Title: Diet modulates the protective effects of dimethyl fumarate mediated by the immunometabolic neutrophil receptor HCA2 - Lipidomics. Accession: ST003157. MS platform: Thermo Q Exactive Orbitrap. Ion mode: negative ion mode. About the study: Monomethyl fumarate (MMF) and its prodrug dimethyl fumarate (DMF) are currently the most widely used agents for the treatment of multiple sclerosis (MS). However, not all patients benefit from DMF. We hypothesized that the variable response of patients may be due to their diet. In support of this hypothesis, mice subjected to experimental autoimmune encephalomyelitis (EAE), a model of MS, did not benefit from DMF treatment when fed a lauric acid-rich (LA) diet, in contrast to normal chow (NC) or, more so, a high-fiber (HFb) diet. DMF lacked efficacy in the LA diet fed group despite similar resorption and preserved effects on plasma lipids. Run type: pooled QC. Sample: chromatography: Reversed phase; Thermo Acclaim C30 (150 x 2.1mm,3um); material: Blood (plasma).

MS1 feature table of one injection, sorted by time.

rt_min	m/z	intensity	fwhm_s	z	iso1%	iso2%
7.29	1127.7064	2.2e5	11	1	61	-
7.29	1081.7003	1.7e5	11	-	-	-
7.29	1070.4792	1.7e5	11	1	75	-
7.29	1138.4673	1.5e5	11	1	51	-
7.29	819.5171	1.2e5	24	-	-	-
7.29	1206.4545	1.1e5	11	-	-	-
7.29	1219.6919	1.0e5	9	-	-	-
7.29	1274.4434	6.9e4	9	-	-	-
7.29	1544.8247	3.9e4	10	-	-	-
7.32	716.5342	4.1e5	9	1	43	-
7.32	1396.7945	2.0e5	16	1	83	38
7.32	630.4778	1.9e5	16	1	43	-
7.32	1287.7427	1.4e5	11	1	65	-
7.32	873.6714	7.9e4	16	-	-	-
7.32	760.5632	7.3e4	12	-	-	-
7.32	588.8980	5.8e4	9	-	-	-
7.36	810.5058	1.3e5	11	1	59	-
7.36	634.4456	7.3e4	11	-	-	-
7.36	1189.7551	6.9e4	9	-	-	-
7.36	1003.6509	4.7e4	16	-	-	-
7.36	944.4592	4.6e4	9	-	-	-
7.36	1012.4475	4.4e4	9	-	-	-
7.36	1148.4222	4.0e4	9	-	-	-
7.39	760.4926	3.0e5	14	1	58	-
7.39	1088.4780	2.0e5	15	1	67	-
7.39	1020.4930	2.0e5	12	1	57	-
7.39	1292.4399	9.4e4	12	-	-	-
7.39	394.8903	8.0e4	11	-	-	-
7.39	874.6741	7.4e4	19	-	-	-
7.39	1080.4342	4.9e4	11	-	-	-
7.39	833.5128	4.8e4	12	-	-	-
7.42	592.4347	6.6e5	15	1	36	-
7.42	818.5559	3.8e5	20	1	61	14
7.42	608.2649	2.6e5	7	-	-	-
7.42	1156.4653	1.9e5	9	1	44	44
7.42	598.2366	1.8e5	7	-	-	-
7.42	622.3173	1.8e5	7	-	-	-
7.42	481.4261	1.7e5	15	1	34	-
7.42	1038.4626	1.6e5	9	1	46	39
7.42	1214.4978	1.5e5	15	1	66	-
7.42	888.5772	1.4e5	13	1	53	-
7.42	1106.4503	1.4e5	18	1	48	64
7.42	864.5333	1.3e5	15	-	-	-
7.42	1224.4516	1.3e5	12	-	-	-
7.42	1790.0837	1.2e5	13	1	90	-
7.42	970.4748	1.2e5	13	1	79	31
7.42	778.5137	1.1e5	9	-	-	-
7.42	1722.0990	1.1e5	22	1	138	-
7.42	988.4458	1.0e5	11	-	-	-
7.42	1773.1135	9.6e4	9	-	-	-
7.42	918.5878	8.7e4	15	1	65	-
7.42	656.4545	7.2e4	9	-	-	-
7.42	891.5505	7.2e4	12	-	-	-
7.42	1350.4699	6.7e4	14	-	-	-
7.42	1174.4359	6.4e4	17	1	61	68
7.42	758.5363	5.5e4	18	-	-	-
7.42	1628.0871	4.9e4	9	-	-	-
7.42	906.5486	4.2e4	13	-	-	-
7.46	960.5199	7.4e5	15	1	50	16
7.46	1078.5229	5.6e5	15	1	47	16
7.46	1028.5071	4.4e5	15	1	58	26
7.46	1146.5101	3.1e5	15	1	55	26
7.46	1096.4946	2.7e5	15	1	43	-
7.46	1604.0879	2.7e5	14	1	107	-
7.46	1672.0786	2.2e5	14	1	111	-
7.46	721.5504	2.2e5	14	1	39	-
7.46	1554.0723	2.1e5	14	1	92	-
7.46	1740.0632	1.9e5	14	1	109	-
7.46	1808.0502	1.8e5	11	1	110	-
7.46	1164.4825	1.8e5	15	1	53	-
7.46	1654.1092	1.3e5	13	1	133	-
7.46	1282.4838	1.2e5	15	1	75	-
7.46	1826.0306	1.1e5	15	-	-	-
7.46	720.4439	1.1e5	15	-	-	-
7.46	868.5706	1.1e5	15	1	82	-
7.46	1232.4683	1.1e5	13	1	73	-
7.46	1876.0396	1.1e5	9	1	120	-
7.46	770.4988	1.0e5	11	-	-	-
7.46	1422.8077	1.0e5	11	-	-	-
7.46	1000.5054	9.9e4	13	1	42	-
7.46	711.5445	9.8e4	24	1	58	-
7.46	1300.4577	9.2e4	11	-	-	-
7.46	1859.0640	8.5e4	9	-	-	-
7.46	786.5302	8.3e4	11	-	-	-
7.46	1219.7486	7.5e4	12	-	-	-
7.46	886.5432	7.5e4	13	-	-	-
7.46	956.5632	7.3e4	9	-	-	-
7.46	932.5196	7.2e4	13	1	55	-
7.46	959.5351	6.9e4	9	-	-	-
7.46	660.4613	6.5e4	11	-	-	-
7.46	828.5573	6.2e4	13	-	-	-
7.46	788.4304	6.1e4	15	-	-	-
7.46	1068.4931	5.9e4	12	-	-	-
7.46	1136.4808	5.8e4	9	-	-	-
7.46	954.5315	5.7e4	13	-	-	-
7.46	1461.8289	5.2e4	11	-	-	-
7.46	924.4072	4.7e4	9	-	-	-
7.46	1042.5242	4.5e4	11	-	-	-
7.46	936.5582	4.2e4	12	-	-	-
7.51	978.4910	5.8e5	12	1	46	15
7.51	901.5444	4.0e5	14	1	42	-
7.51	1046.4774	3.5e5	12	1	47	-
7.51	771.5661	3.2e5	20	1	52	-
7.51	820.5138	3.2e5	14	1	46	-
7.51	1114.4668	2.5e5	14	1	51	-
7.51	831.5028	2.4e5	18	1	56	-
7.51	950.5119	1.9e5	12	-	-	-
7.51	1504.0591	1.8e5	12	-	-	-
7.51	842.5547	1.7e5	14	-	-	-
7.51	1182.4517	1.7e5	12	-	-	-
7.51	1622.0613	1.7e5	12	1	110	-
7.51	1690.0501	1.6e5	12	1	108	-
7.51	1758.0411	1.4e5	12	1	89	-
7.51	661.5288	1.2e5	12	-	-	-
7.51	1056.4350	1.2e5	14	-	-	-
7.51	1709.0284	1.1e5	12	-	-	-
7.51	920.4592	9.5e4	14	-	-	-
7.51	1124.4227	9.2e4	14	-	-	-
7.51	855.5018	9.1e4	21	-	-	-
7.51	839.5599	9.0e4	32	-	-	-
7.51	871.5906	8.5e4	12	-	-	-
7.51	1250.4395	8.4e4	14	-	-	-
7.51	1662.0655	4.8e4	17	-	-	-
7.51	927.5375	4.3e4	22	-	-	-
7.62	632.4929	5.5e5	12	-	-	-
7.62	1531.0759	1.9e5	12	-	-	-
7.62	1372.7946	1.7e5	12	1	73	-
7.62	1599.0657	1.4e5	12	-	-	-
7.62	984.5201	1.2e5	9	-	-	-
7.66	1271.7468	7.1e5	12	1	76	27
7.66	1004.5068	6.7e5	18	1	57	28
7.66	847.5974	5.1e5	16	1	46	-
7.66	1072.4938	4.2e5	16	1	64	24
7.66	1556.0874	3.6e5	16	1	125	100
7.66	907.5340	3.5e5	12	-	-	-
7.66	705.5550	3.2e5	12	-	-	-
7.66	1580.0887	3.1e5	18	1	76	-
7.66	924.5766	2.9e5	12	-	-	-
7.66	1692.0643	2.9e5	16	1	113	-
7.66	1140.4824	2.5e5	16	-	-	-
7.66	1624.0759	2.5e5	22	1	156	-
7.66	795.5200	2.4e5	12	-	-	-
7.66	844.5704	2.4e5	26	1	61	-
7.66	781.4872	2.2e5	16	1	56	-
7.66	1648.0779	1.8e5	18	1	108	-
7.66	1760.0537	1.8e5	12	1	109	-
7.66	1828.0427	1.6e5	32	1	78	-
7.66	1716.0709	1.5e5	12	1	98	-
7.66	1082.4486	1.3e5	16	-	-	-
7.66	1896.0258	1.1e5	22	-	-	-
7.66	1784.0495	9.2e4	17	1	129	-
7.66	995.4824	8.8e4	16	-	-	-
7.66	748.5693	8.8e4	15	-	-	-
7.66	614.4821	7.4e4	12	-	-	-
7.66	579.4392	6.9e4	52	-	-	-
7.72	1674.0931	7.2e5	13	1	119	-
7.72	786.5085	6.5e5	13	1	51	28
7.72	1742.0806	5.4e5	15	1	106	-
7.72	996.4923	4.9e5	14	1	59	27
7.72	1792.0947	4.8e5	13	-	-	-
7.72	559.4730	3.9e5	18	1	41	-
7.72	1810.0686	3.5e5	13	1	97	-
7.72	894.5864	3.2e5	15	1	49	-
7.72	814.5631	2.6e5	17	-	-	-
7.72	946.4747	2.3e5	17	1	42	-
7.72	1878.0514	1.9e5	13	1	113	-
7.72	2548.6104	1.9e5	21	-	-	-
7.72	1929.0697	1.8e5	13	-	-	-
7.72	1190.4967	1.8e5	15	1	86	-
7.72	1014.4633	1.8e5	18	1	64	-
7.72	1200.4514	1.7e5	16	-	-	-
7.72	745.5032	1.3e5	13	-	-	-
7.72	1946.0335	1.3e5	13	-	-	-
7.72	1802.0432	1.3e5	9	-	-	-
7.72	1150.4392	9.2e4	12	-	-	-
7.77	1724.1086	7.5e5	13	1	101	50
7.77	796.5139	5.4e5	13	1	40	-
7.77	864.5746	5.1e5	13	1	44	-
7.77	1122.5102	4.9e5	15	1	52	-
7.77	1064.4788	3.8e5	17	1	63	42
7.77	840.5313	3.0e5	15	1	52	-
7.77	1132.4655	2.4e5	14	1	68	-
7.77	1860.0801	2.3e5	19	-	-	-
7.77	932.5635	1.9e5	13	-	-	-
7.77	976.5043	1.7e5	26	-	-	-
7.77	686.4771	1.7e5	11	-	-	-
7.77	1698.0946	1.7e5	15	1	107	-
7.77	1820.0206	1.1e5	18	1	102	-
7.77	1939.0209	8.0e4	35	1	121	-
7.77	1888.0083	7.8e4	23	-	-	-
7.84	862.5614	3.7e5	21	1	69	-
7.84	1630.1045	2.2e5	17	1	96	-
7.84	808.5505	2.1e5	11	-	-	-
7.84	1449.8301	1.7e5	11	-	-	-
7.84	2681.5537	1.1e5	21	-	-	-
7.84	1767.0786	8.8e4	15	-	-	-
7.88	1663.0798	7.4e5	11	1	122	-
7.88	703.5401	7.1e5	14	1	40	-
7.88	1613.0615	6.0e5	11	1	109	-
7.88	1732.0687	5.2e5	11	-	-	-
